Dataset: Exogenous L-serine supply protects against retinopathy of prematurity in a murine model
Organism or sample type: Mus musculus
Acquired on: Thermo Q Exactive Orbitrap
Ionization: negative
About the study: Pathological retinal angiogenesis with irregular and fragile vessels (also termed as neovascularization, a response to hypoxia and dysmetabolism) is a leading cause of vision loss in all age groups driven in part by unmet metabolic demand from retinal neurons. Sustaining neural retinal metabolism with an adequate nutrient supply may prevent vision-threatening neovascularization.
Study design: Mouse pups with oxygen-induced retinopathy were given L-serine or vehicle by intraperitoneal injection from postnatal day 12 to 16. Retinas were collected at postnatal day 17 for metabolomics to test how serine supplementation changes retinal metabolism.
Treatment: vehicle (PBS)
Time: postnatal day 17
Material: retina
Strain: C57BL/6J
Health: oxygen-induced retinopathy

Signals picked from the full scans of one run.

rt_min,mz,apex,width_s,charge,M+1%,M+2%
2.26,283.1300,1.4e4,18,-,-,-
2.26,198.0406,1.3e4,42,-,-,-
2.26,219.0986,1.2e4,20,-,-,-
2.28,107.0152,4.9e4,12,-,-,-
2.28,83.0103,1.9e4,10,-,-,-
2.30,327.1896,1.3e4,16,-,-,-
2.30,184.0693,1.2e4,12,-,-,-
2.32,173.0647,2.6e4,33,-,-,-
2.32,96.0190,1.7e4,41,-,-,-
2.32,191.0752,1.7e4,42,-,-,-
2.32,215.0754,1.4e4,13,-,-,-
2.32,232.1190,1.4e4,26,-,-,-
2.32,153.0766,1.3e4,24,-,-,-
2.35,267.2317,1.4e4,51,-,-,-
2.35,396.8637,1.3e4,26,-,-,-
2.35,245.0780,1.2e4,12,-,-,-
2.35,72.0078,1.2e4,5,-,-,-
2.37,336.8971,4.2e4,29,-,-,-
2.37,233.9229,1.5e4,33,-,-,-
2.37,203.1035,1.2e4,17,-,-,-
2.39,82.0479,1.4e4,17,-,-,-
2.41,107.0146,5.2e4,24,-,-,-
2.41,109.0029,1.2e4,13,-,-,-
2.43,77.9683,4.3e4,203,-,-,-
2.43,143.0811,1.8e4,20,-,-,-
2.43,256.9598,1.8e4,14,-,-,-
2.43,135.9436,1.6e4,43,-,-,-
2.43,150.0487,1.5e4,21,-,-,-
2.45,155.0347,1.0e5,14,-,-,-
2.45,135.0297,9.1e4,68,-,-,-
2.45,143.0348,8.4e4,171,-,-,-
2.45,115.0287,7.0e4,28,-,-,-
2.45,158.0344,6.6e4,16,-,-,-
2.45,146.0457,6.5e4,14,-,-,-
2.45,182.0457,6.4e4,30,-,-,-
2.45,122.0709,5.2e4,169,-,-,-
2.45,215.0924,5.2e4,9,-,-,-
2.45,226.0721,5.0e4,12,-,-,-
2.45,181.0504,4.9e4,7,-,-,-
2.45,176.0451,4.0e4,13,-,-,-
2.45,170.0709,4.0e4,13,-,-,-
2.45,131.0600,3.7e4,20,-,-,-
2.45,240.0990,3.5e4,86,-,-,-
2.45,241.1195,3.3e4,7,-,-,-
2.45,199.0974,3.1e4,12,-,-,-
2.45,215.1036,2.9e4,32,-,-,-
2.45,212.0564,2.9e4,17,-,-,-
2.45,129.0317,2.6e4,17,-,-,-
2.45,235.0725,2.6e4,20,-,-,-
2.45,208.0614,2.5e4,11,-,-,-
2.45,144.0188,2.5e4,78,-,-,-
2.45,163.0691,2.4e4,144,-,-,-
2.45,103.0288,2.2e4,62,-,-,-
2.45,294.1095,2.2e4,20,-,-,-
2.45,209.0819,2.1e4,8,-,-,-
2.45,276.0991,2.1e4,18,-,-,-
2.45,284.1253,2.1e4,32,-,-,-
2.45,202.1084,2.1e4,17,-,-,-
2.45,206.1033,2.0e4,27,-,-,-
2.45,167.0348,2.0e4,12,-,-,-
2.45,296.1253,2.0e4,13,-,-,-
2.45,109.0601,2.0e4,32,-,-,-
2.45,211.0804,1.9e4,34,-,-,-
2.45,107.0601,1.9e4,24,-,-,-
2.45,280.1304,1.9e4,14,-,-,-
2.45,238.1085,1.9e4,16,-,-,-
2.45,158.0582,1.9e4,37,-,-,-
2.45,236.0928,1.8e4,35,-,-,-
2.45,239.0673,1.8e4,22,-,-,-
2.45,162.0406,1.8e4,44,-,-,-
2.45,161.0534,1.8e4,9,-,-,-
2.45,271.0937,1.8e4,41,-,-,-
2.45,148.0864,1.7e4,21,-,-,-
2.45,280.0940,1.6e4,26,-,-,-
2.45,231.0874,1.6e4,26,-,-,-
2.45,305.1257,1.6e4,19,-,-,-
2.45,132.0827,1.5e4,29,-,-,-
2.45,198.0407,1.5e4,13,-,-,-
2.45,260.1140,1.3e4,7,-,-,-
2.45,92.0128,1.2e4,21,-,-,-
2.45,192.0957,1.2e4,9,-,-,-
2.45,76.9809,1.2e4,9,-,-,-
2.48,126.0658,1.4e4,22,-,-,-
2.48,254.2193,1.2e4,8,-,-,-
2.50,162.0531,1.3e4,30,-,-,-
2.52,107.0144,4.9e4,7,-,-,-
2.52,110.0709,1.8e4,62,-,-,-
2.52,273.1094,1.6e4,11,-,-,-
2.52,145.0383,1.5e4,8,-,-,-
2.52,258.1097,1.5e4,30,-,-,-
2.52,188.0644,1.5e4,9,-,-,-
2.52,108.0269,1.5e4,14,-,-,-
2.52,227.0925,1.4e4,11,-,-,-
2.52,91.0129,1.3e4,12,-,-,-
2.54,179.0559,5.4e4,144,-,-,-
2.54,153.0654,2.1e4,17,-,-,-
2.54,121.0028,1.9e4,55,-,-,-
2.54,574.2390,1.2e4,8,-,-,-
2.57,83.0431,1.8e4,9,-,-,-
2.59,166.0971,1.4e4,20,-,-,-
2.59,93.0193,1.2e4,12,-,-,-
2.61,107.0553,4.3e4,14,-,-,-
2.63,826.9069,1.3e4,9,-,-,-
2.66,773.5319,7.3e4,9,1,41,-
2.66,769.5008,6.9e4,16,1,52,-
2.66,929.5168,3.1e4,7,-,-,-
2.66,793.5014,2.8e4,5,-,-,-
2.66,841.5002,2.0e4,10,-,-,-
2.68,416.7595,6.1e4,18,2,58,-
2.68,452.7598,5.8e4,15,-,-,-
2.68,945.3503,4.7e4,7,-,-,-
2.68,854.4965,4.6e4,10,-,-,-
2.68,819.5165,4.3e4,9,1,45,-
2.68,832.5120,3.9e4,13,-,-,-
2.68,467.3879,3.3e4,10,-,-,-
2.68,791.4647,3.0e4,6,-,-,-
2.68,817.5002,2.2e4,7,-,-,-
2.71,485.0672,9.4e4,10,-,-,-
2.71,495.4191,8.1e4,13,-,-,-
2.71,272.1363,7.2e4,12,-,-,-
2.71,196.9705,6.8e4,10,-,-,-
2.71,349.2407,6.5e4,14,-,-,-
2.71,496.4224,5.2e4,10,-,-,-
2.71,797.5318,2.7e4,13,-,-,-
2.74,223.0270,9.4e4,21,-,-,-
2.74,130.9298,6.8e4,22,-,-,-
2.74,295.0183,6.7e4,16,-,-,-
2.74,523.4506,5.5e4,10,-,-,-
2.74,84.5549,4.4e4,11,-,-,-
2.74,697.2892,4.4e4,7,-,-,-
2.74,141.0655,3.8e4,42,-,-,-
2.74,892.5673,3.7e4,23,-,-,-
2.74,148.0695,2.7e4,15,-,-,-
2.77,154.9410,1.0e5,7,-,-,-
2.77,283.3482,1.0e5,13,-,-,-
2.77,252.0991,8.9e4,46,-,-,-
2.77,321.2092,8.9e4,10,-,-,-
2.77,279.1625,8.5e4,11,-,-,-
2.77,95.9503,8.1e4,9,-,-,-
2.77,84.5558,8.1e4,16,-,-,-
2.77,264.9105,7.3e4,11,-,-,-
2.77,381.2305,7.2e4,12,-,-,-
2.77,336.3260,6.6e4,16,-,-,-
2.77,305.2145,6.2e4,13,-,-,-
2.77,121.0586,6.0e4,9,-,-,-
2.77,131.0429,5.9e4,24,-,-,-
2.77,100.0390,5.0e4,15,-,-,-
2.77,165.9776,4.9e4,26,-,-,-
2.77,100.6619,4.4e4,16,-,-,-
2.77,429.2163,3.9e4,9,-,-,-
2.77,278.1146,3.8e4,27,-,-,-
2.77,353.8861,3.8e4,21,-,-,-
2.77,187.1803,3.6e4,14,-,-,-
2.77,187.0975,3.2e4,42,-,-,-
2.77,69.9034,2.7e4,17,-,-,-
2.80,938.5534,1.0e5,17,1,72,-
2.80,79.9555,9.7e4,12,-,-,-
2.80,311.2943,8.8e4,15,-,-,-
2.80,327.3384,8.3e4,14,-,-,-
2.80,251.1312,8.2e4,9,-,-,-
2.80,359.2942,7.4e4,12,-,-,-
2.80,333.2786,7.2e4,11,-,-,-
2.80,263.9639,7.1e4,11,-,-,-
2.80,249.1484,7.0e4,9,-,-,-
2.80,441.2511,6.8e4,11,-,-,-
2.80,79.9541,6.1e4,11,-,-,-
2.80,88.4718,6.1e4,11,-,-,-
2.80,372.1949,5.9e4,9,-,-,-
2.80,299.1077,5.9e4,12,-,-,-
2.80,78.3699,5.9e4,17,-,-,-
2.80,425.2564,5.4e4,11,-,-,-
2.80,134.0177,4.6e4,14,-,-,-
2.80,313.0773,4.5e4,12,-,-,-
2.80,157.2834,4.3e4,17,-,-,-
2.80,485.2774,4.2e4,7,-,-,-
2.80,96.9573,4.1e4,11,-,-,-
2.80,69.9043,4.0e4,16,-,-,-
2.80,629.1346,4.0e4,14,-,-,-
2.80,78.3688,3.9e4,19,-,-,-
2.80,425.2213,3.5e4,7,-,-,-
2.80,91.7182,2.8e4,9,-,-,-
2.80,78.3389,2.6e4,26,-,-,-
2.80,132.9279,2.6e4,16,-,-,-
2.83,78.3705,8.0e4,11,-,-,-
2.83,88.4728,7.1e4,14,-,-,-
2.83,266.3376,6.3e4,12,-,-,-
2.83,157.2850,5.9e4,10,-,-,-
2.83,279.6186,5.5e4,14,-,-,-
2.83,353.8907,5.5e4,10,-,-,-
2.83,204.9334,5.3e4,9,-,-,-
2.83,100.6626,4.9e4,14,-,-,-
2.83,78.3397,4.9e4,9,-,-,-
2.83,462.2212,4.4e4,19,-,-,-
2.83,804.5514,4.1e4,13,-,-,-
2.83,427.3207,4.1e4,13,-,-,-
2.83,88.4298,4.1e4,14,-,-,-
2.83,905.9523,3.8e4,17,-,-,-
2.83,233.9836,3.1e4,12,-,-,-
2.83,270.1096,3.0e4,78,-,-,-
2.83,69.8781,3.0e4,12,-,-,-
2.83,127.8959,2.6e4,15,-,-,-
2.86,870.5847,1.1e5,38,1,60,-
2.86,345.2422,7.4e4,10,-,-,-
2.86,343.2267,6.9e4,10,-,-,-
2.86,640.3983,6.9e4,7,-,-,-
2.86,251.2005,6.7e4,10,-,-,-
2.86,249.1847,6.6e4,9,-,-,-
2.86,562.5189,4.8e4,12,-,-,-
2.86,95.0602,4.4e4,69,-,-,-
2.86,69.9046,4.3e4,8,-,-,-
2.86,115.5562,4.3e4,19,-,-,-
2.86,319.2263,3.3e4,7,-,-,-
2.86,254.1148,2.5e4,31,-,-,-
2.86,83.0101,2.3e4,51,-,-,-
2.89,269.2110,1.1e5,10,-,-,-
2.89,233.1534,1.1e5,10,-,-,-
2.89,818.5535,9.4e4,24,1,45,-
2.89,299.2578,9.4e4,12,-,-,-
2.89,810.5274,8.1e4,38,1,61,-
2.89,134.0583,8.1e4,47,-,-,-
2.89,788.5220,7.6e4,21,1,70,-
2.89,71.0125,6.8e4,12,-,-,-
2.89,67.0289,5.4e4,69,-,-,-
2.89,84.0271,5.1e4,158,-,-,-
2.89,295.2265,5.1e4,9,-,-,-
2.89,84.5553,4.9e4,8,-,-,-
2.89,208.9260,4.9e4,17,-,-,-
2.89,205.0907,3.8e4,21,-,-,-
2.89,255.1744,3.6e4,8,-,-,-
2.89,143.1062,3.5e4,12,-,-,-
2.89,78.9656,3.5e4,32,-,-,-
2.89,152.0815,3.5e4,29,-,-,-
2.89,536.5032,3.0e4,24,-,-,-
2.89,83.8197,2.9e4,14,-,-,-
2.89,96.0316,2.8e4,48,-,-,-
2.89,96.0442,2.4e4,9,-,-,-
2.91,239.0584,1.0e5,19,-,-,-
2.91,271.2267,1.0e5,12,-,-,-
2.91,746.5112,1.0e5,29,-,-,-
2.91,239.1276,8.9e4,7,-,-,-
2.91,766.5199,7.7e4,32,-,-,-
2.91,277.1435,7.4e4,12,-,-,-
2.91,268.0671,7.1e4,8,-,-,-
2.91,772.5265,5.9e4,31,-,-,-
2.91,385.1775,5.7e4,10,-,-,-
2.91,846.5845,4.3e4,62,-,-,-
2.91,119.9933,4.2e4,16,-,-,-
2.91,118.0032,4.0e4,32,-,-,-
2.91,555.2713,3.7e4,9,-,-,-
2.91,121.0124,3.4e4,247,-,-,-
2.91,749.5297,3.3e4,55,-,-,-
2.91,241.1796,2.8e4,12,-,-,-
2.91,83.0376,2.7e4,18,-,-,-
2.94,163.1113,1.1e5,8,-,-,-
2.94,195.1375,6.0e4,8,-,-,-
2.94,176.0927,3.3e4,36,-,-,-
2.94,277.1795,2.6e4,7,-,-,-
2.97,197.1532,7.4e4,10,-,-,-
2.97,248.0787,6.8e4,15,-,-,-
2.97,269.9663,3.6e4,10,-,-,-
2.97,215.0672,3.2e4,25,-,-,-
2.97,738.5068,2.4e4,22,-,-,-
2.97,293.2662,2.3e4,7,-,-,-
3.00,309.1693,1.0e5,10,-,-,-
3.00,207.1377,3.3e4,13,-,-,-
3.00,295.1538,3.3e4,7,-,-,-
3.00,226.1799,3.2e4,7,-,-,-
3.00,137.0705,2.8e4,35,-,-,-
3.00,215.1639,2.6e4,10,-,-,-
3.00,847.5876,2.2e4,56,-,-,-
3.03,227.1037,6.5e4,185,-,-,-
3.03,225.1231,4.2e4,7,-,-,-
3.03,219.0873,3.6e4,28,-,-,-
3.03,215.1036,3.4e4,9,-,-,-
3.03,172.0491,3.0e4,17,-,-,-
3.03,249.0881,2.7e4,23,-,-,-
3.05,182.0079,7.5e4,12,-,-,-
3.05,295.1208,7.3e4,10,-,-,-
3.05,187.1324,5.0e4,12,-,-,-
3.05,767.5236,4.2e4,28,-,-,-
3.05,188.0627,4.0e4,8,-,-,-
3.05,764.5196,2.3e4,39,-,-,-
3.08,99.0009,7.8e4,26,-,-,-
3.08,189.1094,4.7e4,7,-,-,-
3.08,564.5352,2.3e4,37,-,-,-
3.11,188.0643,9.2e4,8,-,-,-
3.11,162.9803,8.4e4,10,-,-,-
3.11,236.0111,8.4e4,8,-,-,-
3.11,149.0081,6.8e4,10,-,-,-
3.11,105.0164,5.3e4,8,-,-,-
3.11,169.1219,4.3e4,8,-,-,-
3.11,160.1150,3.1e4,7,-,-,-
3.11,211.1261,2.9e4,7,-,-,-
3.11,135.9695,2.6e4,7,-,-,-
3.11,120.0427,2.5e4,28,-,-,-
3.14,261.0479,5.6e4,13,-,-,-
3.14,229.9394,5.4e4,10,-,-,-
3.14,114.0182,2.2e4,21,-,-,-
3.17,619.2871,7.7e4,13,1,40,-
3.17,464.3133,6.5e4,16,-,-,-
3.17,462.2978,4.1e4,18,-,-,-
3.17,173.1168,3.6e4,12,-,-,-
3.17,763.5585,3.4e4,31,-,-,-
3.17,629.3275,3.3e4,18,-,-,-
3.17,333.1966,2.9e4,7,-,-,-
3.17,544.2670,2.6e4,12,-,-,-
3.17,460.3267,2.3e4,8,-,-,-
3.17,213.1482,2.0e4,13,-,-,-
3.17,327.1792,1.5e4,23,-,-,-
3.19,604.3238,3.4e4,21,-,-,-
3.19,173.0647,2.3e4,23,-,-,-
3.19,160.0245,1.5e4,10,-,-,-
3.22,436.2819,1.1e5,15,1,25,-
3.22,270.1157,9.8e4,8,-,-,-
3.22,231.9304,5.7e4,10,-,-,-
3.22,437.2662,4.7e4,23,-,-,-
3.22,172.0501,3.6e4,16,-,-,-
3.22,251.2004,3.1e4,11,-,-,-
3.22,94.9625,2.8e4,79,-,-,-
3.22,155.1062,2.7e4,14,-,-,-
3.22,481.2342,2.2e4,18,-,-,-
3.22,124.0583,1.9e4,10,-,-,-
3.22,173.0565,1.4e4,24,-,-,-
3.25,628.3240,9.0e4,18,-,-,-
3.25,237.0880,8.6e4,48,-,-,-
3.25,582.3398,7.8e4,18,1,31,-
3.25,239.1037,7.5e4,130,-,-,-
3.25,196.9704,6.6e4,16,-,-,-
3.25,315.1735,5.8e4,7,-,-,-
3.25,215.0924,5.5e4,13,-,-,-
3.25,197.0818,5.2e4,48,-,-,-
3.25,282.1097,4.9e4,22,-,-,-
3.25,257.1144,4.4e4,30,-,-,-
3.25,264.0992,4.3e4,43,-,-,-
3.25,267.0988,3.9e4,10,-,-,-
3.25,253.0831,3.8e4,11,-,-,-
3.25,170.0709,3.4e4,28,-,-,-
3.25,212.0563,3.2e4,23,-,-,-
3.25,199.0804,3.2e4,29,-,-,-
3.25,432.2951,3.0e4,8,-,-,-
3.25,192.0876,2.9e4,31,-,-,-
3.25,119.0474,2.9e4,37,-,-,-
3.25,217.0717,2.8e4,23,-,-,-
3.25,245.1144,2.6e4,10,-,-,-
3.25,249.1846,2.5e4,7,-,-,-
3.25,597.3023,2.4e4,14,-,-,-
3.25,281.1144,2.4e4,20,-,-,-
3.25,208.0614,2.1e4,27,-,-,-
3.25,190.0800,2.1e4,17,-,-,-
3.25,244.0827,2.1e4,28,-,-,-
3.25,241.1194,2.1e4,18,-,-,-
3.25,263.1040,2.0e4,13,-,-,-
3.25,203.0560,2.0e4,10,-,-,-
3.25,145.0585,1.8e4,10,-,-,-
3.25,235.0724,1.6e4,8,-,-,-
3.25,230.0671,1.5e4,11,-,-,-
3.25,280.1303,1.5e4,15,-,-,-
3.28,478.2922,8.6e4,15,1,26,-
3.28,580.3246,3.9e4,14,-,-,-
3.28,494.3238,3.1e4,13,-,-,-
3.28,152.9942,2.5e4,21,-,-,-
3.28,94.0034,2.3e4,21,-,-,-
3.31,246.9904,7.1e4,8,-,-,-
3.31,435.2500,6.7e4,16,-,-,-
3.31,107.0152,4.3e4,23,-,-,-
3.31,223.1689,3.7e4,9,-,-,-
3.31,180.0178,2.8e4,11,-,-,-
3.31,94.9628,2.5e4,24,-,-,-
3.33,201.1117,5.4e4,6,-,-,-
3.33,107.0553,4.2e4,17,-,-,-
3.33,554.3078,2.0e4,7,-,-,-
3.33,83.0373,1.3e4,25,-,-,-
3.36,528.2929,3.7e4,7,-,-,-
3.36,202.1075,3.3e4,19,-,-,-
3.36,197.1532,2.5e4,6,-,-,-
3.38,171.1375,9.7e4,7,-,-,-
3.38,171.1010,6.9e4,4,-,-,-
3.38,252.0721,5.3e4,7,-,-,-
3.38,313.1180,4.9e4,6,-,-,-
3.38,185.1168,3.0e4,9,-,-,-
3.38,207.0106,2.9e4,6,-,-,-
3.38,130.9297,2.6e4,15,-,-,-
3.38,214.9619,2.5e4,7,-,-,-
3.38,165.0400,2.4e4,15,-,-,-
3.38,84.0078,2.1e4,23,-,-,-
3.38,285.2698,1.5e4,14,-,-,-
3.38,233.9832,1.5e4,13,-,-,-
3.38,906.5269,1.3e4,7,-,-,-
3.40,293.1746,7.3e4,7,-,-,-
3.40,129.0906,4.5e4,9,-,-,-
3.40,221.7991,3.5e4,10,-,-,-
3.40,174.0215,2.9e4,12,-,-,-
3.40,225.7944,2.1e4,7,-,-,-
3.43,203.8675,7.8e4,12,-,-,-
3.43,205.8657,5.6e4,10,-,-,-
3.43,257.0047,3.3e4,13,-,-,-
3.45,125.8989,8.5e4,16,-,-,-
3.45,195.9674,6.9e4,19,-,-,-
3.45,105.9346,6.4e4,10,-,-,-
3.45,167.9580,5.0e4,13,-,-,-
